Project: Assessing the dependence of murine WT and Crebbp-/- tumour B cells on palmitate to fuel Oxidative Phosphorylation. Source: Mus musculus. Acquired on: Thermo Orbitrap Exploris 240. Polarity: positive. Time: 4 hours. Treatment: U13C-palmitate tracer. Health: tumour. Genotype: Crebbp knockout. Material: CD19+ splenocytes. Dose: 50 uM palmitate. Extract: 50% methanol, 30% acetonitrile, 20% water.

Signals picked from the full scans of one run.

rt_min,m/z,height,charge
8.50,358.164,7.0e4,-
8.50,339.080,6.6e4,-
8.50,350.327,5.6e4,-
8.50,127.087,5.5e4,-
8.51,340.028,3.6e5,-
8.51,361.075,1.8e5,-
8.51,212.053,1.1e5,-
8.51,133.061,9.3e4,-
8.51,306.076,7.7e4,-
8.51,355.058,7.6e4,-
8.51,227.201,7.4e4,-
8.51,551.116,7.0e4,-
8.51,180.102,6.2e4,-
8.51,181.019,5.6e4,-
8.53,424.187,3.2e5,-
8.53,611.185,1.2e5,1
8.53,389.097,9.9e4,-
8.53,180.015,9.4e4,-
8.53,383.080,8.4e4,-
8.53,179.012,7.3e4,-
8.53,241.180,6.5e4,-
8.54,559.158,1.1e6,-
8.54,336.140,4.5e5,1
8.54,358.122,4.3e5,1
8.54,245.113,3.2e5,1
8.54,456.201,1.5e5,-
8.54,288.144,8.2e4,-
8.54,547.228,7.4e4,-
8.54,561.165,7.3e4,-
8.54,315.123,6.6e4,-
8.54,255.232,6.5e4,-
8.54,198.112,6.4e4,-
8.54,241.216,6.3e4,-
8.56,194.118,1.3e6,-
8.56,519.179,2.4e5,-
8.56,569.210,1.1e5,-
8.56,215.103,1.0e5,-
8.56,142.086,8.6e4,-
8.56,157.097,7.7e4,-
8.56,294.134,7.1e4,-
8.56,213.148,6.0e4,-
8.56,447.692,5.8e4,-
8.58,315.159,7.0e5,-
8.58,637.136,2.9e5,1
8.58,178.009,2.4e5,-
8.58,541.161,1.0e5,-
8.58,157.080,8.5e4,-
8.58,383.205,6.4e4,-
8.58,206.102,6.0e4,-
8.58,405.191,5.7e4,-
8.59,212.090,5.4e5,-
8.59,232.118,8.0e4,-
8.59,258.153,6.9e4,-
8.59,367.102,6.1e4,-
8.62,156.077,7.5e5,-
8.62,657.256,1.0e5,-
8.62,110.071,7.4e4,-
8.62,252.049,7.2e4,-
8.64,128.082,2.0e5,-
8.64,228.037,7.9e4,-
8.64,340.123,6.0e4,-
8.64,213.018,5.8e4,-
8.65,212.089,5.6e5,-
8.65,461.139,3.0e5,1
8.65,255.196,6.6e4,-
8.65,165.147,5.5e4,-
8.67,186.124,5.9e5,-
8.67,235.080,4.9e5,1
8.67,447.161,2.7e5,-
8.67,502.728,9.0e4,-
8.67,427.154,6.6e4,-
8.67,144.066,6.1e4,-
8.68,205.082,2.7e5,1
8.68,207.089,1.0e5,-
8.68,511.733,9.7e4,2
8.68,316.162,9.5e4,-
8.68,667.595,7.7e4,-
8.68,397.184,5.7e4,-
8.70,489.115,3.7e5,1
8.70,656.253,3.6e5,-
8.70,194.102,6.3e4,-
8.72,250.051,1.2e6,1
8.72,236.073,3.3e5,-
8.72,339.621,2.5e5,-
8.72,406.189,1.4e5,2
8.72,890.125,9.0e4,-
8.73,212.089,5.1e5,-
8.73,888.787,2.6e5,3
8.73,290.035,1.0e5,-
8.73,193.095,9.1e4,-
8.73,274.057,6.1e4,-
8.75,405.200,4.3e5,-
8.75,231.098,3.9e5,1
8.75,560.079,1.2e5,-
8.75,442.186,1.1e5,-
8.75,198.124,1.1e5,-
8.75,245.150,5.9e4,-
8.75,338.342,5.8e4,-
8.76,194.118,1.3e6,-
8.76,186.124,5.7e5,-
8.76,667.093,2.3e5,-
8.76,431.073,2.2e5,-
8.76,666.842,1.6e5,2
8.76,216.066,8.0e4,-
8.76,158.081,7.4e4,-
8.76,896.449,6.6e4,-
8.76,343.165,5.7e4,-
8.76,328.202,5.6e4,-
8.78,404.161,3.7e5,-
8.78,889.790,1.7e5,-
8.78,92.071,1.4e5,-
8.78,256.059,8.3e4,-
8.78,558.113,7.3e4,-
8.78,616.288,7.2e4,-
8.78,96.957,7.1e4,-
8.78,255.065,6.9e4,-
8.78,252.049,6.9e4,-
8.79,610.233,1.8e5,1
8.79,191.066,1.4e5,-
8.79,238.107,7.7e4,-
8.79,298.097,7.7e4,-
8.79,388.342,6.1e4,-
8.79,421.174,5.9e4,-
8.81,325.043,3.6e5,1
8.81,250.094,7.3e4,-
8.81,312.326,5.7e4,-
8.82,406.203,1.1e5,-
8.82,347.025,1.0e5,-
8.84,296.064,3.9e5,1
8.84,337.041,1.0e5,-
8.84,262.103,9.1e4,-
8.84,183.102,6.9e4,-
8.84,654.060,6.7e4,-
8.84,841.159,6.4e4,-
8.86,194.085,9.2e5,-
8.86,608.089,7.9e5,1
8.86,610.096,6.0e5,1
8.86,315.059,2.3e5,-
8.86,632.078,2.2e5,1
8.86,627.122,1.6e5,1
8.86,212.109,7.7e4,-
8.86,114.066,6.2e4,-
8.87,630.071,2.6e5,1
8.87,625.116,1.9e5,1
8.87,652.054,8.5e4,-
8.87,401.151,6.9e4,-
8.89,212.044,3.1e5,-
8.89,819.177,5.9e4,-
8.89,423.131,5.5e4,-
8.90,159.088,3.7e5,-
8.90,164.143,3.6e5,-
8.90,291.069,1.5e5,-
8.90,275.091,9.2e4,-
8.90,204.087,7.5e4,-
8.90,176.092,7.3e4,-
8.90,261.121,6.8e4,-
8.90,370.176,6.8e4,-
8.92,97.991,2.2e5,-
8.92,241.031,2.0e5,-
8.92,123.040,1.5e5,-
8.92,486.281,7.1e4,-
8.92,128.954,6.2e4,-
8.93,241.049,1.5e5,-
8.93,166.975,7.3e4,-
8.93,212.034,7.1e4,-
8.95,139.018,1.6e5,-
8.95,198.120,7.0e4,-
8.97,450.019,5.3e5,1
8.97,661.107,1.4e5,-
8.97,472.001,1.2e5,-
8.98,142.026,1.0e6,-
8.98,382.201,3.1e5,-
8.98,357.123,2.3e5,1
8.98,506.014,8.6e4,-
8.98,315.301,7.8e4,-
8.98,174.113,7.7e4,-
8.98,491.033,7.1e4,-
8.98,855.067,6.7e4,-
9.00,185.990,2.1e5,-
9.00,401.140,1.3e5,-
9.00,430.042,9.8e4,-
9.00,780.144,9.0e4,-
9.00,241.986,7.1e4,-
9.01,375.096,2.2e5,-
9.01,327.009,2.2e5,-
9.01,591.038,1.8e5,-
9.01,221.000,1.7e5,-
9.01,438.379,5.7e4,-
9.03,164.008,6.7e5,-
9.03,212.138,1.3e5,-
9.03,364.994,1.2e5,-
9.03,320.993,1.1e5,-
9.03,732.058,1.0e5,-
9.03,611.012,8.3e4,-
9.03,182.085,7.7e4,-
9.03,285.148,6.7e4,-
9.03,212.116,6.6e4,-
9.03,873.075,5.8e4,-
9.04,569.056,8.1e5,1
9.04,710.075,5.3e5,-
